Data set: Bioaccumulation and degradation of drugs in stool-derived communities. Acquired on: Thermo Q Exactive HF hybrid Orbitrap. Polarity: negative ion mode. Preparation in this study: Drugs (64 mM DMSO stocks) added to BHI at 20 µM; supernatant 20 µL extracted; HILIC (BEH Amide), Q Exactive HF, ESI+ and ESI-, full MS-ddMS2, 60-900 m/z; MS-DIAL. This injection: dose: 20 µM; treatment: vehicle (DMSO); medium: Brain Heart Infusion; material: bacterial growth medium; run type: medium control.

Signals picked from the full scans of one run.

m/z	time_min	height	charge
149.027	0.70	9.5e5	-
232.028	0.70	4.1e5	-
153.019	0.70	3.6e5	-
221.078	0.70	3.5e5	-
272.093	0.70	3.2e5	-
243.060	0.70	1.8e5	-
278.068	0.70	2.7e5	-
162.939	0.70	2.6e5	-
351.918	0.70	2.1e5	-
360.142	0.70	1.6e5	-
168.041	0.71	6.1e5	-
405.200	0.71	2.8e5	-
388.136	0.71	2.6e5	-
290.009	0.71	2.1e5	-
349.902	0.71	2.0e5	-
256.065	0.71	1.6e5	-
417.199	0.71	1.5e5	-
265.104	0.72	9.7e5	-
175.061	0.72	7.5e5	-
375.189	0.72	7.1e5	1
190.050	0.72	6.3e5	-
269.078	0.72	3.4e5	-
255.062	0.72	2.5e5	-
126.055	0.72	2.1e5	-
352.119	0.72	1.7e5	-
306.094	0.72	1.7e5	-
100.076	0.72	1.7e5	-
253.047	0.72	1.5e5	-
222.830	0.72	1.5e5	-
207.008	0.72	1.4e5	-
187.042	0.73	1.5e6	-
188.949	0.73	1.0e6	-
128.017	0.73	8.0e5	-
157.011	0.73	5.2e5	-
186.045	0.73	4.3e5	-
112.040	0.73	2.6e5	-
102.055	0.73	2.5e5	-
280.130	0.73	2.5e5	-
227.140	0.73	2.4e5	-
299.089	0.73	2.1e5	-
362.157	0.73	2.0e5	-
63.992	0.73	1.9e5	-
343.126	0.73	1.7e5	-
197.093	0.73	1.6e5	-
232.975	0.73	1.5e5	-
364.136	0.73	1.4e5	-
209.066	0.73	4.7e5	-
292.115	0.73	4.5e5	-
144.959	0.73	2.5e5	-
103.020	0.73	1.7e5	-
195.086	0.73	1.6e5	-
218.013	0.74	1.3e6	-
216.056	0.74	5.2e5	-
268.060	0.74	3.8e5	-
320.074	0.74	3.2e5	-
246.078	0.74	3.2e5	-
223.082	0.74	1.5e5	-
235.003	0.74	1.4e5	-
125.035	0.75	5.5e5	-
175.097	0.75	4.7e5	-
184.097	0.75	4.2e5	-
269.151	0.75	3.3e5	-
209.004	0.75	2.9e5	-
342.172	0.75	2.8e5	-
179.001	0.75	2.6e5	-
253.119	0.75	2.2e5	-
291.200	0.75	2.0e5	-
233.028	0.75	1.8e5	-
390.171	0.75	1.7e5	-
385.189	0.75	1.7e5	-
231.068	0.75	1.7e5	-
305.216	0.75	1.6e5	-
145.031	0.75	1.5e5	-
289.121	0.75	1.4e5	-
254.013	0.75	1.4e5	-
368.219	0.75	1.4e5	-
316.102	0.75	1.3e5	-
94.994	0.75	1.2e6	-
180.066	0.75	9.8e5	-
250.072	0.75	9.1e5	1
527.252	0.75	6.1e5	1
243.099	0.75	4.8e5	-
183.072	0.75	4.4e5	-
290.034	0.75	4.2e5	-
155.011	0.75	4.2e5	-
332.125	0.75	3.2e5	-
152.035	0.75	3.2e5	-
170.045	0.75	2.9e5	-
286.120	0.75	2.7e5	-
277.184	0.75	2.5e5	-
162.839	0.75	1.9e5	-
289.141	0.75	1.8e5	-
111.007	0.75	1.6e5	-
205.029	0.75	1.5e5	-
295.130	0.75	1.4e5	-
271.021	0.75	1.4e5	-
335.127	0.75	1.3e5	-
246.067	0.76	7.1e5	-
245.093	0.76	5.6e5	1
303.125	0.76	5.1e5	-
71.013	0.76	4.8e5	-
138.055	0.76	4.6e5	-
147.026	0.76	3.1e5	-
190.017	0.76	2.7e5	-
159.007	0.76	2.7e5	-
249.098	0.76	2.5e5	-
91.054	0.76	2.1e5	-
315.156	0.76	2.0e5	-
260.093	0.76	1.4e5	-
83.013	0.76	1.4e5	-
371.182	0.76	1.4e5	-
250.108	0.77	8.5e5	-
386.198	0.77	2.3e5	-
132.867	0.77	2.1e5	-
317.078	0.77	1.8e5	-
87.044	0.77	9.1e5	-
216.930	0.77	4.6e5	-
411.103	0.77	3.7e5	-
303.084	0.77	3.3e5	-
348.170	0.77	1.8e5	-
230.960	0.77	1.7e5	-
337.107	0.77	1.4e5	-
253.002	0.78	1.6e6	1
358.167	0.78	3.5e5	-
491.251	0.78	1.8e5	-
293.055	0.78	1.5e5	-
434.198	0.78	1.5e5	-
208.061	0.79	3.7e5	-
233.012	0.79	2.9e5	-
317.125	0.79	2.9e5	-
441.168	0.79	2.6e5	-
173.056	0.79	2.6e5	-
467.097	0.79	2.6e5	-
183.780	0.79	2.2e5	-
345.135	0.79	2.0e5	-
182.388	0.79	1.8e5	-
213.022	0.79	1.7e5	-
84.950	0.80	9.7e5	-
376.156	0.80	9.3e5	1
255.135	0.80	6.2e5	-
153.041	0.80	5.9e5	-
366.166	0.80	4.0e5	-
111.025	0.80	3.7e5	-
496.283	0.80	3.0e5	-
237.041	0.80	3.0e5	-
154.050	0.80	2.0e5	-
196.097	0.80	2.0e5	-
453.272	0.80	1.9e5	-
245.049	0.80	1.7e5	-
272.114	0.80	1.4e5	-
309.101	0.80	1.3e6	1
251.070	0.80	7.4e5	-
232.119	0.80	6.1e5	-
201.088	0.80	5.8e5	-
111.015	0.80	5.0e5	-
362.141	0.80	4.6e5	1
156.029	0.80	4.4e5	-
197.056	0.80	3.7e5	-
324.010	0.80	3.5e5	-
184.080	0.80	3.3e5	-
297.075	0.80	3.1e5	-
325.141	0.80	3.1e5	-
420.182	0.80	2.6e5	-
221.056	0.80	2.5e5	-
195.077	0.80	2.4e5	-
370.016	0.80	2.4e5	-
157.014	0.80	2.3e5	-
94.029	0.80	2.0e5	-
169.017	0.80	1.9e5	-
285.146	0.80	1.9e5	-
208.994	0.80	1.4e5	-
134.060	0.80	1.4e5	-
79.956	0.80	1.4e5	-
144.097	0.80	1.3e5	-
321.018	0.80	1.3e5	-
196.061	0.81	1.6e6	1
389.154	0.81	8.7e5	1
283.130	0.81	7.1e5	-
219.059	0.81	6.1e5	-
210.016	0.81	5.8e5	-
295.109	0.81	5.6e5	-
189.040	0.81	4.3e5	-
283.007	0.81	3.6e5	-
248.060	0.81	3.5e5	-
227.089	0.81	3.2e5	-
413.209	0.81	2.9e5	-
266.115	0.81	2.8e5	-
184.078	0.81	2.7e5	-
427.225	0.81	2.6e5	-
354.082	0.81	2.6e5	-
171.029	0.81	2.5e5	-
157.050	0.81	2.1e5	-
229.083	0.81	2.0e5	-
165.019	0.81	1.9e5	-
372.183	0.81	1.9e5	-
228.088	0.81	1.9e5	-
179.038	0.81	1.8e5	-
311.125	0.81	1.8e5	-
187.061	0.81	1.7e5	-
480.172	0.82	1.1e6	1
374.144	0.82	8.7e5	1
112.016	0.82	5.2e5	-
328.157	0.82	4.9e5	-
329.013	0.82	4.8e5	-
410.210	0.82	3.9e5	-
509.209	0.82	3.4e5	-
80.964	0.82	2.0e5	-
394.198	0.82	1.9e5	-
260.078	0.82	1.8e5	-
282.019	0.82	1.8e5	-
232.081	0.82	1.6e5	-
415.168	0.82	1.4e5	-
301.141	0.82	1.1e6	1
331.156	0.82	7.1e5	-
232.028	0.82	2.7e5	-
538.294	0.82	1.6e5	-
376.063	0.82	1.5e5	-
181.069	0.82	1.5e5	-
356.219	0.82	1.4e5	-
447.192	0.82	1.4e5	-
129.038	0.82	1.4e5	-
216.087	0.83	1.4e6	1
151.006	0.83	1.0e6	-
243.135	0.83	8.0e5	-
113.023	0.83	5.5e5	-
425.209	0.83	5.2e5	-
357.167	0.83	4.9e5	-
246.991	0.83	3.4e5	-
257.078	0.83	3.3e5	-
424.225	0.83	3.2e5	-
148.043	0.83	3.1e5	-
298.177	0.83	2.5e5	-
239.997	0.83	2.1e5	-
179.034	0.83	2.0e5	-
417.200	0.83	2.0e5	-
284.133	0.83	1.9e5	-
439.256	0.83	1.9e5	-
290.107	0.83	1.9e5	-
72.774	0.83	1.9e5	-
274.130	0.83	1.6e5	-
316.119	0.83	1.6e5	-
286.177	0.83	1.6e5	-
72.775	0.83	1.6e5	-
285.182	0.83	1.5e5	-
253.050	0.83	1.4e5	-
152.996	0.83	1.4e5	-
154.998	0.83	1.4e5	-
342.204	0.84	1.0e6	1
231.077	0.84	9.2e5	-
425.173	0.84	7.7e5	1
200.056	0.84	4.8e5	-
194.045	0.84	4.5e5	-
276.113	0.84	4.3e5	-
288.109	0.84	4.2e5	-
182.028	0.84	4.1e5	-
329.192	0.84	3.9e5	-
247.109	0.84	3.3e5	-
256.950	0.84	3.2e5	-
217.065	0.84	3.2e5	-
102.019	0.84	3.1e5	-
226.018	0.84	3.0e5	-
303.099	0.84	2.9e5	-
456.195	0.84	2.6e5	-
215.054	0.84	2.3e5	-
199.072	0.84	2.2e5	-
85.029	0.84	2.0e5	-
230.067	0.84	2.0e5	-
391.184	0.84	2.0e5	-
646.312	0.84	1.6e5	-
172.991	0.84	1.6e5	-
218.997	0.84	1.4e5	-
229.119	0.84	1.4e6	1
194.996	0.84	7.4e5	-
332.059	0.84	6.7e5	-
254.067	0.84	6.3e5	-
186.077	0.84	4.7e5	-
215.067	0.84	2.8e5	-
149.024	0.84	2.3e5	-
444.156	0.84	2.3e5	-
263.035	0.84	1.6e5	-
234.061	0.84	1.6e5	-
303.131	0.84	1.5e5	-
166.982	0.84	1.5e5	-
334.056	0.85	2.3e5	-
119.036	0.85	2.1e5	-
173.926	0.85	2.1e5	-
467.081	0.85	1.9e5	-
308.081	0.85	1.7e5	-
487.144	0.85	1.6e5	-
446.291	0.85	1.5e5	-
304.048	0.85	1.4e5	-
114.019	0.86	6.4e5	-
297.109	0.86	1.8e5	-
325.120	0.86	1.1e6	1
134.046	0.86	8.1e5	-
253.083	0.86	4.9e5	-
262.096	0.86	4.3e5	-
304.079	0.86	3.4e5	-
75.008	0.86	2.6e5	-
237.088	0.86	1.9e5	-
432.181	0.86	1.5e5	-
165.989	0.86	1.5e5	-
257.067	0.87	4.6e5	-
129.019	0.87	3.8e5	-
296.082	0.87	3.6e5	-
135.010	0.87	2.2e5	-
79.956	0.87	2.0e5	-
105.016	0.87	1.4e5	-
153.066	0.87	1.4e5	-
241.083	0.88	1.5e6	1
468.247	0.88	1.4e6	1
272.104	0.88	1.1e6	1
318.110	0.88	9.0e5	1
272.125	0.88	8.6e5	1
143.034	0.88	7.9e5	-
389.052	0.88	5.0e5	-
173.062	0.88	4.3e5	-
99.044	0.88	1.8e5	-
306.110	0.88	1.7e5	-
302.086	0.88	1.4e5	-
227.117	0.88	1.3e5	-
260.104	0.88	1.4e6	1
169.061	0.88	1.0e6	-
286.141	0.88	8.8e5	1
538.210	0.88	7.0e5	1
241.185	0.88	6.9e5	-
182.045	0.88	6.8e5	-
142.050	0.88	4.3e5	-
355.076	0.88	3.9e5	-
143.045	0.88	3.4e5	-
168.066	0.88	3.0e5	-
301.083	0.88	3.0e5	-
325.045	0.88	1.5e5	-
309.109	0.89	1.1e6	1
277.060	0.89	7.9e5	-
341.044	0.89	7.6e5	1
248.078	0.89	3.3e5	-
169.014	0.89	2.0e5	-
567.247	0.89	2.0e5	-
181.061	0.89	2.0e5	-
386.194	0.89	1.8e5	-
483.212	0.90	7.5e5	1
263.104	0.90	6.3e5	-
514.231	0.90	5.6e5	-
127.039	0.90	3.3e5	-
169.098	0.90	2.5e5	-
537.166	0.90	1.9e5	-
502.231	0.90	1.9e5	-
482.262	0.91	1.1e6	1
505.230	0.91	1.0e6	-
197.129	0.91	6.0e5	-
60.280	0.91	5.5e5	-
386.114	0.91	5.5e5	-
277.096	0.91	4.0e5	-
171.946	0.91	3.5e5	-
204.088	0.91	3.0e5	-
279.057	0.91	2.7e5	-
517.231	0.91	2.3e5	-
288.073	0.91	1.9e5	-
168.030	0.91	1.4e5	-
242.191	0.91	1.3e5	-
275.104	0.91	1.2e6	-
181.098	0.91	4.1e5	-
242.117	0.91	4.0e5	-
385.071	0.91	4.0e5	-
229.952	0.91	2.6e5	-
273.092	0.91	2.2e5	-
596.331	0.91	2.0e5	-
226.109	0.91	1.9e5	-
223.109	0.91	1.8e5	-
198.077	0.92	1.6e6	-
61.987	0.92	1.4e6	-
186.040	0.92	1.4e6	-
158.045	0.92	1.0e6	-
219.077	0.92	1.0e6	-
190.076	0.92	8.5e5	-
60.279	0.92	6.1e5	-
247.099	0.92	5.7e5	-
362.136	0.92	5.2e5	-
80.964	0.92	5.1e5	-
147.032	0.92	5.0e5	-
140.035	0.92	4.9e5	-
114.024	0.92	4.1e5	-
127.000	0.92	3.6e5	-
386.157	0.92	3.4e5	-
276.055	0.92	2.8e5	-
255.026	0.92	2.5e5	-
355.021	0.92	2.5e5	-
181.017	0.92	2.4e5	-
194.988	0.92	2.1e5	-
260.060	0.92	2.0e5	-
208.011	0.92	1.9e5	-
279.093	0.92	1.6e5	-
205.018	0.92	1.6e5	-
202.072	0.93	8.7e5	-
287.125	0.93	7.2e5	-
245.984	0.93	7.1e5	-
135.026	0.93	5.8e5	-
157.011	0.93	5.3e5	-
271.095	0.93	4.7e5	-
